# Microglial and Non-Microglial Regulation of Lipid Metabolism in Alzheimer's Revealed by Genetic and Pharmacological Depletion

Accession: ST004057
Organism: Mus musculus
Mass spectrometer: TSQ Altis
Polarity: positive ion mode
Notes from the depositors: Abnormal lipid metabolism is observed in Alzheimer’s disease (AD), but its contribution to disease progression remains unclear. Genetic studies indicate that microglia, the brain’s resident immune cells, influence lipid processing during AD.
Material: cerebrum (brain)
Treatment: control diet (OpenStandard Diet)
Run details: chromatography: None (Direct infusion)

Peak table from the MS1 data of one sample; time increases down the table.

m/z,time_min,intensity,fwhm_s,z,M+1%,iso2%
919.9,5.21,3.0e5,17,-,-,-
711.9,5.21,2.9e5,12,-,-,-
910.7,5.22,3.8e5,15,1,89,-
691.3,5.22,3.5e5,263,-,-,-
949.5,5.22,3.0e5,10,-,-,-
908.7,5.24,3.4e5,16,-,-,-
745.3,5.24,3.1e5,7,-,-,-
729.4,5.24,3.0e5,19,-,-,-
659.2,5.25,3.2e5,8,-,-,-
601.3,5.26,6.6e5,264,1,42,-
971.1,5.26,3.3e5,11,-,-,-
972.8,5.26,3.2e5,8,-,-,-
893.2,5.26,2.9e5,13,-,-,-
645.8,5.28,3.6e5,26,-,-,-
717.4,5.29,3.7e5,21,-,-,-
871.6,5.30,3.8e5,299,-,-,-
601.7,5.30,3.4e5,10,-,-,-
901.4,5.30,3.4e5,18,-,-,-
905.9,5.30,3.1e5,10,-,-,-
881.6,5.30,3.1e5,287,-,-,-
691.0,5.32,2.9e5,6,-,-,-
750.7,5.33,6.7e5,6,-,-,-
889.6,5.33,4.2e5,287,-,-,-
897.2,5.33,3.2e5,5,-,-,-
689.7,5.33,3.1e5,14,-,-,-
977.8,5.33,3.0e5,38,-,-,-
716.6,5.34,3.3e5,41,-,-,-
997.1,5.34,3.0e5,13,-,-,-
931.6,5.34,2.9e5,13,-,-,-
632.6,5.34,2.9e5,46,-,-,-
882.5,5.36,4.5e5,46,1,80,-
732.2,5.36,4.5e5,6,-,-,-
852.6,5.36,4.5e5,43,-,-,-
647.5,5.36,2.9e5,273,-,-,-
715.8,5.36,2.8e5,7,-,-,-
750.3,5.37,7.8e5,18,-,-,-
824.6,5.37,5.7e5,305,-,-,-
876.6,5.37,4.1e5,357,-,-,-
707.1,5.38,3.0e5,7,-,-,-
616.4,5.38,3.0e5,14,-,-,-
